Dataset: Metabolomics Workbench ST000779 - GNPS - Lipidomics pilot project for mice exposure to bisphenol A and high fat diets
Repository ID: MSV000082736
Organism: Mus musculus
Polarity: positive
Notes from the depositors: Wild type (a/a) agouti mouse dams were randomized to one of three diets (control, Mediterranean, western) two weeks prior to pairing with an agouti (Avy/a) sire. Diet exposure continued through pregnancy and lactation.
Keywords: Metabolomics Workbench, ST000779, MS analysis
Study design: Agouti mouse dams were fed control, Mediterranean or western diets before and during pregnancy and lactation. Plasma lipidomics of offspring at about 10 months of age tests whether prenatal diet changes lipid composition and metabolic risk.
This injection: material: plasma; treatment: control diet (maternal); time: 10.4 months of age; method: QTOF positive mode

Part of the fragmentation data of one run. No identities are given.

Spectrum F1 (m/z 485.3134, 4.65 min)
strong (>30%): 427.253 485.315 369.268 351.257 369.335
medium (5-30%): 425.297 229.001 387.347 214.985 427.357 445.022 427.021 295.301
weak (<5%): 387.279 281.071 197.013 232.992 213.006 265.077 217.019 233.001 369.373

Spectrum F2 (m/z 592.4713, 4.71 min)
strong (>30%): 566.252 592.472 510.190 566.458
medium (5-30%): 223.054 454.128 509.184 224.057 280.117 184.073
weak (<5%): 414.328 336.181 271.209 279.117 272.207 453.125 104.108 372.062 335.180 241.062 590.594 419.319

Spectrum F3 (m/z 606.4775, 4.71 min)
strong (>30%): 594.449 592.469 606.478
medium (5-30%): 566.251 184.073 397.384 588.466 566.456 334.240 510.190 576.442 352.255
weak (<5%): 509.188 510.208

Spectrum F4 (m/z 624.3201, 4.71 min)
strong (>30%): 624.320
medium (5-30%): 512.196 568.259 511.192 594.449 606.477
weak (<5%): 567.254 592.472 510.190 588.462 455.130 456.132 566.254 336.182 223.052 280.120 337.185 566.458 224.056 225.056 272.210 281.121

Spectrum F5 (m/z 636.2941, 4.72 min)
strong (>30%): 624.321
medium (5-30%): 512.196 568.260 511.193 456.133 455.129 623.318
weak (<5%): 594.452 510.195 606.477 567.256 454.127 337.186 224.056 225.060 223.053 566.251 435.159 336.181 281.125 280.119 272.210

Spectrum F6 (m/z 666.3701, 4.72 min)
strong (>30%): 666.371 621.312
medium (5-30%): 509.186 453.124 565.249 661.531
weak (<5%): 661.268 279.116 433.156 184.074 271.207 335.177 397.063 223.053

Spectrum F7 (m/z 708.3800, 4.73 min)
strong (>30%): 708.380 621.313 666.370
medium (5-30%): 509.185 88.077 565.247
weak (<5%): 453.123 433.152 661.530 335.180

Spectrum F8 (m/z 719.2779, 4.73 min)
strong (>30%): 708.381 719.281 621.310
medium (5-30%): 666.370 509.186
weak (<5%): 565.249 453.126 677.265

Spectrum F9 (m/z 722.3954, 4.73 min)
strong (>30%): 719.280 708.381 621.312
medium (5-30%): 666.364 509.185
weak (<5%): 100.113 677.275 565.250 102.091 101.113 719.576 623.309

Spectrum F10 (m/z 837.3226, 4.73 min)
strong (>30%): 837.323 643.293 722.415
medium (5-30%): 217.018 621.308 719.281 708.380
weak (<5%): 666.369 509.186 623.318 565.247

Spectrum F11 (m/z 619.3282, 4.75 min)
strong (>30%): 509.185
medium (5-30%): 223.052 453.125 397.059 448.988
weak (<5%): 279.114 509.303 241.063 380.891

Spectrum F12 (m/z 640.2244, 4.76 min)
strong (>30%): 623.318
medium (5-30%): 511.192 567.255 622.314 510.189 509.185
weak (<5%): 566.251 455.129 454.128 336.181

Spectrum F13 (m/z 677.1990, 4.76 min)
strong (>30%): 623.317 617.180
medium (5-30%): 511.193 567.256 640.347 510.188 622.316 616.180
weak (<5%): 566.250 455.129 454.128 509.185 223.051 336.182

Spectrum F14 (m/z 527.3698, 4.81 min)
strong (>30%): 527.372 487.376 445.023
medium (5-30%): 427.359 445.370 487.038
weak (<5%): 203.106 427.013 269.003 342.918 360.927 467.350 165.090 287.015 231.137 195.033 327.205 328.202 487.291 191.106 525.708 205.122

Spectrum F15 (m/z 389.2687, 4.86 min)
strong (>30%): 195.036
medium (5-30%): 371.055 116.968
weak (<5%): 134.979 329.008

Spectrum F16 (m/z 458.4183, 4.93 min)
strong (>30%): 458.420
medium (5-30%): 445.371 325.311 174.149 417.385
weak (<5%): 156.139 423.346 427.358 403.355 385.348 399.364 307.298 409.331 289.288 445.253 150.091 440.408 361.316 263.202 428.366 203.143 291.234

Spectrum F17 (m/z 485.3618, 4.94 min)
strong (>30%): 458.421 485.361
medium (5-30%): 325.312 445.369 174.149
weak (<5%): 417.383

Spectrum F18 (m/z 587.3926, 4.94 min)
strong (>30%): 458.421 485.363
medium (5-30%): 325.310 587.396 445.370 393.040 467.359 195.035
weak (<5%): 417.364 217.023 445.019 403.353 174.151 417.386

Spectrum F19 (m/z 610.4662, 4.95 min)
strong (>30%): 458.424 431.388 485.360 610.470 587.393 165.091
medium (5-30%): 593.490 325.314 393.033 184.071 195.034 587.299 355.256 467.352 593.444 592.478
weak (<5%): 575.476 587.453 185.074 416.200 336.248 445.378

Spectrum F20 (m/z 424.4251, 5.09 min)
strong (>30%): 366.374 284.295
medium (5-30%): 59.064 424.423

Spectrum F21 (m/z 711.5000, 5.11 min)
strong (>30%): 608.464 711.493
medium (5-30%): 653.442 670.461 519.370 59.063 590.445
weak (<5%): 590.464 385.296 670.499 501.355 239.236 651.145

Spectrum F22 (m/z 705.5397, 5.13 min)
strong (>30%): 184.073 458.422
medium (5-30%): 325.311
weak (<5%): 461.395 461.425 687.551 429.374

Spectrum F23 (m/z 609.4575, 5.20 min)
strong (>30%): 480.404 184.073
medium (5-30%): 591.457 415.210 185.077
weak (<5%): 607.547 393.036 426.397 174.149

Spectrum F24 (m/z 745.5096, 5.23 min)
strong (>30%): 713.490 184.073 701.562
medium (5-30%): 745.520
weak (<5%): 642.423 683.548

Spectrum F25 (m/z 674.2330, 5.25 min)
strong (>30%): 616.177 527.300
medium (5-30%): 674.230 614.182 163.112
weak (<5%): 557.166 527.375 618.010 365.196

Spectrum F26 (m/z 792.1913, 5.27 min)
strong (>30%): 723.544 664.470 540.477 792.198
medium (5-30%): 598.164

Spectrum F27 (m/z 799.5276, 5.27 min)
strong (>30%): 799.534 792.199 723.542
medium (5-30%): 411.047 217.017 598.167 664.468 540.474 605.076 587.055
weak (<5%): 184.073 616.178 781.087 444.217 792.555 781.568 680.434 792.517 503.292 650.419 740.480

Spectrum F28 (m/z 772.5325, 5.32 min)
strong (>30%): 754.540 184.073
weak (<5%): 770.106

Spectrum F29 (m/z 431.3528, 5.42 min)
strong (>30%): 165.091 237.084 195.036 166.094 429.372
medium (5-30%): 163.112 177.091 191.107 167.096 205.123 149.096 164.115 175.111 219.138 413.370 206.126 167.072 403.349 137.096 192.110 187.112 220.142

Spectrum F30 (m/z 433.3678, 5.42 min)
strong (>30%): 431.380
medium (5-30%): 433.370 195.035 237.083 166.096 165.091
weak (<5%): 239.000 398.368 416.383 167.097 403.350 307.299 164.116

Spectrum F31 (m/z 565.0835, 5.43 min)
strong (>30%): 371.055
medium (5-30%): 469.366 195.036 329.008 565.085
weak (<5%): 310.998 353.044

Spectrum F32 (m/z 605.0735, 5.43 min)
strong (>30%): 371.055
medium (5-30%): 195.036 217.018 329.009 411.049 469.366 565.087 310.997
weak (<5%): 353.045 268.949 545.356

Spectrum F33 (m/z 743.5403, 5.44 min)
strong (>30%): 184.074 689.563
weak (<5%): 684.491

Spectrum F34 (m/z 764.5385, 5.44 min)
strong (>30%): 689.562 184.073 743.566
medium (5-30%): 575.505 684.495 560.505 764.544
weak (<5%): 579.540 747.529 671.541

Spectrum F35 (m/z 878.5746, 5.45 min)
strong (>30%): 800.530 878.563
medium (5-30%): 689.563 601.520 575.506 184.073 617.453 743.569 741.445 429.374
weak (<5%): 764.537 412.052 217.019 764.492 560.510 764.584 411.046

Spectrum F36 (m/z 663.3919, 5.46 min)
strong (>30%): 217.018 575.504 663.393
medium (5-30%): 469.365 469.332
weak (<5%): 575.428

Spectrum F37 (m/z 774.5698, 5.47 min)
strong (>30%): 774.568 727.578 184.073
weak (<5%): 602.521 668.445

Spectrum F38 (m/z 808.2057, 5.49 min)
strong (>30%): 804.558 808.213 614.183
medium (5-30%): 184.073

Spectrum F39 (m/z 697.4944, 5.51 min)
strong (>30%): 437.359
medium (5-30%): 397.370 415.381 680.454
weak (<5%): 697.489 437.247 323.335

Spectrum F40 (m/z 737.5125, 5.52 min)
strong (>30%): 721.583 737.508
medium (5-30%): 184.073
weak (<5%): 437.362 59.064 721.222 596.479 185.077

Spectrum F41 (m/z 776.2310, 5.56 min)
strong (>30%): 730.541 184.074
medium (5-30%): 717.448 593.456 776.235
weak (<5%): 371.103 355.070 445.120

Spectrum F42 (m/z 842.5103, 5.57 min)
strong (>30%): 776.521 842.512 730.540
medium (5-30%): 593.451 717.450 783.436 776.236
weak (<5%): 355.072 371.104 184.072 648.167

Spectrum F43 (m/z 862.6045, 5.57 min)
strong (>30%): 804.557
medium (5-30%): 862.610 842.511 184.073 776.523
weak (<5%): 730.537 783.438

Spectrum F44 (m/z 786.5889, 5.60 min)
strong (>30%): 786.596 752.522
medium (5-30%): 184.073 693.450 569.456
weak (<5%): 645.485 603.498 547.473

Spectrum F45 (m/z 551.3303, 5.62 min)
strong (>30%): 551.328 439.203 495.269 383.140 461.401
medium (5-30%): 429.373 327.078 373.310 401.382 461.355 443.390
weak (<5%): 177.089 411.356 191.144 149.103 201.159 419.357 419.373 57.075 229.161

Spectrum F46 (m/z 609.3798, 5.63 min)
strong (>30%): 551.326 439.202 495.268 609.382 383.141 327.079
medium (5-30%): 461.404 59.062 429.381 415.197 551.285
weak (<5%): 461.360 551.379 177.090 551.469 401.365 397.058 357.313 551.512

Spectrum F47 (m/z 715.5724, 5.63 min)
strong (>30%): 715.575 184.072 551.330 439.204 609.384
medium (5-30%): 495.264 383.144 327.078 461.402
weak (<5%): 609.467 609.547 429.378 616.183 495.293 393.053 591.452 461.369 443.389

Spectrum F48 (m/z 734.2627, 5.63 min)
strong (>30%): 715.576 572.524 616.176 184.072 554.512
medium (5-30%): 551.328 439.205 674.232 495.267 609.379 383.142 282.278 536.505
weak (<5%): 461.399 327.078 300.288 570.737 609.414 264.268 715.143

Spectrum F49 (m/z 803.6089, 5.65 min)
strong (>30%): 744.470 620.475 780.558 184.074
medium (5-30%): 619.472 743.463 598.493 801.001
weak (<5%): 146.982

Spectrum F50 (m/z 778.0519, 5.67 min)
strong (>30%): 718.539 719.462 616.177 595.469 718.591 184.074
medium (5-30%): 757.557 573.491 674.228 756.560 146.981 614.179 700.589
weak (<5%): 557.165 185.076 776.070

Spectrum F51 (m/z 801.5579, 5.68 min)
strong (>30%): 801.568 778.538 219.175
medium (5-30%): 184.073 719.466 595.474 718.597 718.536 784.529
weak (<5%): 616.179 781.557 780.566 476.310 412.051 185.078 518.331 526.332 782.567 756.561 740.994 217.015 588.056

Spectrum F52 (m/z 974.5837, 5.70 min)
strong (>30%): 780.556 876.554 974.586
medium (5-30%): 693.486 184.073 830.574 817.479

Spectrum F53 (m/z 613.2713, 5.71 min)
strong (>30%): 483.386 613.274
medium (5-30%): 427.368 239.240 199.112
weak (<5%): 283.173

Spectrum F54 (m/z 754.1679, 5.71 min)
strong (>30%): 717.590 184.073
medium (5-30%): 703.575
weak (<5%): 699.579 699.601

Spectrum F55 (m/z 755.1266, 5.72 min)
strong (>30%): 717.594 184.074
medium (5-30%): 699.583 703.578
weak (<5%): 185.077 752.157

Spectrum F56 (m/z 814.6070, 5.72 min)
strong (>30%): 756.556
medium (5-30%): 814.610 184.073 762.542 621.490
weak (<5%): 754.538 717.592

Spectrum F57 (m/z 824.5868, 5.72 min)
strong (>30%): 756.557
medium (5-30%): 184.073 824.580 814.609
weak (<5%): 814.540 762.558 717.594

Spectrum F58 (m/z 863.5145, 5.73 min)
strong (>30%): 756.555 824.582
medium (5-30%): 805.558 863.519 814.610 778.534 184.073 603.535
weak (<5%): 814.530 762.558 804.571 755.458

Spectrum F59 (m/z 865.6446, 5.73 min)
strong (>30%): 756.554 805.560 865.639 807.577 863.514 778.542 824.582
medium (5-30%): 184.073 603.536 863.614 814.605 719.464 804.555 806.577 595.461
weak (<5%): 814.539 863.576 780.555 794.548 526.321 185.075 573.480

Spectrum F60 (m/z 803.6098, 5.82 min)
strong (>30%): 803.608 780.556 184.073
weak (<5%): 745.564 785.599 620.474 782.572 744.462

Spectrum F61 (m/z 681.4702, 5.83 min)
strong (>30%): 385.349
medium (5-30%): 681.469 367.341
weak (<5%): 119.084 603.037 413.320 385.378 159.115 621.038 149.128 241.194

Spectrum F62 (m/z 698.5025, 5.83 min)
strong (>30%): 385.348 681.474 698.496
medium (5-30%): 413.329 547.414 529.388 547.396 267.269 621.342 264.268 119.085 621.317
weak (<5%): 603.030 621.047 367.338 561.381 681.292

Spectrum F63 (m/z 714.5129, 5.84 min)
strong (>30%): 706.577 184.074
medium (5-30%): 714.522 573.487 185.077 186.079
weak (<5%): 681.475
